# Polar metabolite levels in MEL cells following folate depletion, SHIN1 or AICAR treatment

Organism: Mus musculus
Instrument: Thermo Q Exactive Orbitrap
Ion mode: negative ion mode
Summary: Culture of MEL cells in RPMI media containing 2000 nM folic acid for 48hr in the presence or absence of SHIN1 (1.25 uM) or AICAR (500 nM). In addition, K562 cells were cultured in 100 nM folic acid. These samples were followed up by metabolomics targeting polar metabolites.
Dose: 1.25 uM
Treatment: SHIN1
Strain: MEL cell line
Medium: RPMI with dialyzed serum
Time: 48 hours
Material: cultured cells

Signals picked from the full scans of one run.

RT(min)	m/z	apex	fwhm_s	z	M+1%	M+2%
6.40	163.025	1.0e7	61	1	6	-
6.40	254.015	4.5e6	65	-	-	-
6.40	89.024	4.0e6	36	-	-	-
6.40	201.088	3.0e6	14	1	8	-
6.40	94.980	1.5e6	29	-	-	-
6.42	355.051	3.4e6	39	1	13	-
7.23	269.077	7.7e6	11	1	12	-
7.23	307.066	1.2e6	14	1	13	-
7.27	159.029	1.9e7	9	1	6	-
7.27	128.035	1.6e7	9	1	5	-
7.27	75.008	1.4e7	9	-	-	-
7.27	173.009	5.6e6	26	-	-	-
7.27	157.014	3.0e6	9	-	-	-
7.27	114.056	2.8e6	7	-	-	-
7.27	187.015	2.1e6	7	-	-	-
7.27	122.085	2.0e6	16	-	-	-
7.27	116.071	1.9e6	16	-	-	-
7.27	185.009	1.7e6	9	-	-	-
7.27	99.008	1.7e6	7	-	-	-
7.27	146.009	1.6e6	9	-	-	-
7.27	250.056	1.1e6	11	-	-	-
7.27	74.025	1.0e6	9	-	-	-
7.31	187.024	3.5e8	11	1	8	1
7.31	159.010	5.2e7	9	1	4	1
7.31	154.998	4.0e7	11	1	7	1
7.31	169.014	2.1e7	11	1	7	-
7.31	158.014	1.3e7	7	1	7	18
7.31	375.057	1.1e7	9	1	16	3
7.31	186.017	3.9e6	11	-	-	-
7.31	111.008	3.1e6	11	1	7	-
7.31	223.045	2.7e6	9	-	-	-
7.31	203.019	2.7e6	11	1	7	-
7.31	147.030	2.3e6	14	1	4	-
7.31	260.021	2.0e6	7	-	-	-
7.31	271.026	2.0e6	9	-	-	-
7.31	124.988	1.7e6	11	-	-	-
7.31	143.035	1.7e6	9	-	-	-
7.31	98.001	1.6e6	9	-	-	-
7.31	141.019	1.5e6	11	-	-	-
7.31	307.047	1.4e6	9	-	-	-
7.31	259.026	1.4e6	7	-	-	-
7.31	173.026	1.3e6	9	-	-	-
7.31	172.025	1.2e6	11	-	-	-
7.31	132.030	1.1e6	9	-	-	-
7.31	207.051	1.0e6	11	-	-	-
7.35	175.024	7.2e7	9	1	7	1
7.35	142.998	1.3e7	14	1	5	1
7.35	176.020	5.3e6	14	1	6	-
7.35	363.056	4.2e6	11	1	12	-
7.35	304.067	3.2e6	11	-	-	-
7.35	88.004	2.1e6	14	-	-	-
7.35	352.052	2.1e6	11	-	-	-
7.35	337.041	1.6e6	11	-	-	-
7.35	187.034	1.5e6	9	-	-	-
7.35	101.024	1.4e6	11	-	-	-
7.35	174.017	1.2e6	9	-	-	-
7.35	94.980	1.1e6	7	-	-	-
7.35	351.056	1.1e6	9	-	-	-
7.39	161.009	6.5e6	11	1	6	-
7.39	99.009	2.3e6	11	-	-	-
7.42	115.003	3.4e7	9	1	5	1
7.42	114.056	9.7e6	14	1	5	-
7.42	104.035	5.4e6	11	1	3	-
7.42	130.998	1.8e6	11	-	-	-
7.42	120.070	1.5e6	14	-	-	-
7.42	375.037	1.4e6	11	-	-	-
7.42	103.003	1.2e6	41	-	-	-
7.42	283.057	9.8e5	16	1	13	-
7.46	191.019	2.1e7	11	1	7	1
7.46	129.019	1.1e7	14	1	5	1
7.46	391.032	3.4e6	9	1	12	-
7.46	383.046	1.7e6	11	-	-	-
7.46	349.022	1.1e6	9	1	12	-
7.50	228.998	2.3e6	16	1	9	-
7.54	145.014	4.3e6	18	-	-	-
7.54	305.032	3.4e6	11	1	10	-
7.54	205.035	3.3e6	11	1	7	-
7.54	245.077	2.2e6	16	1	9	-
7.58	180.066	4.4e6	14	1	11	-
7.58	94.980	4.0e6	16	-	-	-
7.58	174.040	1.9e6	14	1	7	-
7.62	105.019	2.1e8	7	-	-	-
7.62	190.093	4.1e6	14	-	-	-
7.62	352.088	3.3e6	39	1	14	4
7.62	261.061	1.8e6	18	1	12	-
7.62	217.035	1.5e6	14	-	-	-
7.69	105.022	3.5e6	11	1	12	6
7.69	105.015	2.9e6	14	-	-	-
7.69	105.024	1.7e6	11	-	-	-
7.73	105.019	5.4e8	14	1	0	1
7.73	219.031	1.3e8	18	1	7	2
7.73	218.035	3.2e7	18	-	-	-
7.73	106.022	1.9e7	14	1	1	1
7.73	253.002	8.2e6	14	1	4	5
7.73	341.018	6.9e6	11	1	9	2
7.73	234.991	1.4e6	11	-	-	-
7.77	350.072	2.5e6	18	1	14	-
7.81	130.014	4.4e6	9	1	12	-
7.81	206.030	2.7e6	25	-	-	-
7.84	320.043	1.6e6	16	1	11	-
7.84	275.040	1.4e6	14	-	-	-
7.88	87.020	5.0e6	9	-	-	-
7.88	233.030	3.1e6	16	1	10	-
7.88	347.042	1.4e6	11	-	-	-
7.96	330.046	1.3e7	16	1	12	2
7.96	190.035	7.4e6	25	1	7	-
7.96	130.014	6.1e6	18	1	4	-
7.96	88.004	3.8e6	9	-	-	-
8.00	115.003	2.0e6	16	-	-	-
8.03	249.042	8.6e6	21	1	8	-
8.03	248.045	2.1e6	21	-	-	-
8.07	287.021	3.7e6	11	1	9	-
8.07	124.988	1.8e6	9	-	-	-
8.07	323.042	1.2e6	16	1	11	-
8.11	261.025	1.2e7	16	1	11	2
8.11	202.035	2.5e6	48	1	9	-
8.11	103.003	2.5e6	9	-	-	-
8.11	405.048	1.3e6	14	-	-	-
8.15	317.032	2.5e7	11	1	11	3
8.15	142.998	1.7e7	16	1	5	1
8.15	316.035	6.2e6	11	-	-	-
8.15	129.019	4.9e6	23	1	7	-
8.15	345.027	3.7e6	9	-	-	-
8.15	115.003	2.5e6	14	-	-	-
8.15	335.042	2.4e6	16	1	10	8
8.15	116.983	2.3e6	18	-	-	-
8.15	128.983	2.2e6	11	1	6	-
8.15	173.017	1.6e6	16	-	-	-
8.15	127.003	1.5e6	14	-	-	-
8.15	133.014	1.5e6	30	-	-	-
8.15	170.993	1.4e6	14	-	-	-
8.15	287.051	1.3e6	14	-	-	-
8.15	351.002	1.3e6	14	-	-	-
8.15	355.011	1.2e6	9	-	-	-
8.15	369.007	1.2e6	11	-	-	-
8.15	204.999	1.1e6	18	-	-	-
8.15	204.014	1.1e6	16	-	-	-
8.15	239.003	1.1e6	14	-	-	-
8.15	277.037	1.1e6	25	-	-	-
8.19	173.009	2.7e8	16	1	7	1
8.19	307.047	1.5e7	14	1	11	2
8.19	306.051	4.2e6	11	-	-	-
8.19	124.988	2.6e6	9	-	-	-
8.19	99.009	2.2e6	16	-	-	-
8.19	164.038	1.3e6	11	-	-	-
8.22	154.998	6.4e6	18	1	11	-
8.22	170.052	1.6e6	11	-	-	-
8.22	173.015	1.4e6	16	-	-	-
8.26	201.051	1.2e7	14	1	6	-
8.26	94.980	5.0e6	41	-	-	-
8.26	135.070	1.2e6	11	-	-	-
8.30	163.024	2.6e7	16	1	6	-
8.30	75.008	8.3e6	7	-	-	-
8.30	103.003	6.2e6	14	-	-	-
8.30	117.019	4.1e6	9	-	-	-
8.30	135.023	3.2e6	9	-	-	-
8.30	309.063	1.6e6	16	-	-	-
8.34	211.001	5.6e6	14	-	-	-
8.34	391.000	2.2e6	20	-	-	-
8.34	299.061	1.0e6	9	-	-	-
8.38	135.023	1.8e7	9	-	-	-
8.38	165.040	1.5e7	14	-	-	-
8.38	293.048	1.2e7	16	-	-	-
8.38	134.989	3.9e6	14	-	-	-
8.38	135.019	3.2e6	16	-	-	-
8.38	318.083	2.5e6	16	-	-	-
8.38	429.073	1.1e6	16	-	-	-
8.41	278.056	1.0e8	20	-	-	-
8.41	271.066	5.1e7	11	1	9	2
8.41	313.023	3.1e7	14	1	9	7
8.41	135.033	2.4e7	11	-	-	-
8.41	431.049	2.3e7	11	1	19	-
8.41	75.009	2.0e7	9	-	-	-
8.41	135.036	9.8e6	16	-	-	-
8.41	135.072	6.9e6	11	-	-	-
8.41	135.040	4.5e6	14	-	-	-
8.41	245.042	3.2e6	11	-	-	-
8.41	309.022	1.1e6	11	-	-	-
8.45	135.030	3.9e9	14	1	0	1
8.45	279.052	3.9e8	20	1	9	2
8.45	136.033	1.8e8	14	1	1	1
8.45	295.012	2.4e7	11	1	10	-
8.45	89.024	8.4e6	16	-	-	-
8.45	294.052	2.1e6	14	-	-	-
8.45	130.999	1.8e6	11	-	-	-
8.45	135.411	1.1e6	11	-	-	-
8.49	135.048	1.7e6	18	-	-	-
8.49	88.004	1.3e6	25	-	-	-
8.53	281.051	2.5e7	11	1	12	3
8.53	96.970	6.2e6	9	-	-	-
8.53	315.056	2.1e6	9	-	-	-
8.60	145.014	8.6e8	11	1	6	-
8.60	115.003	2.0e7	11	1	5	-
8.60	180.991	1.4e7	11	1	6	30
8.60	214.996	5.3e6	11	-	-	-
8.60	98.967	4.5e6	14	-	-	-
8.60	87.009	4.3e6	23	-	-	-
8.60	99.009	2.3e6	16	-	-	-
8.60	71.014	2.2e6	30	-	-	-
8.60	216.993	1.8e6	11	-	-	-
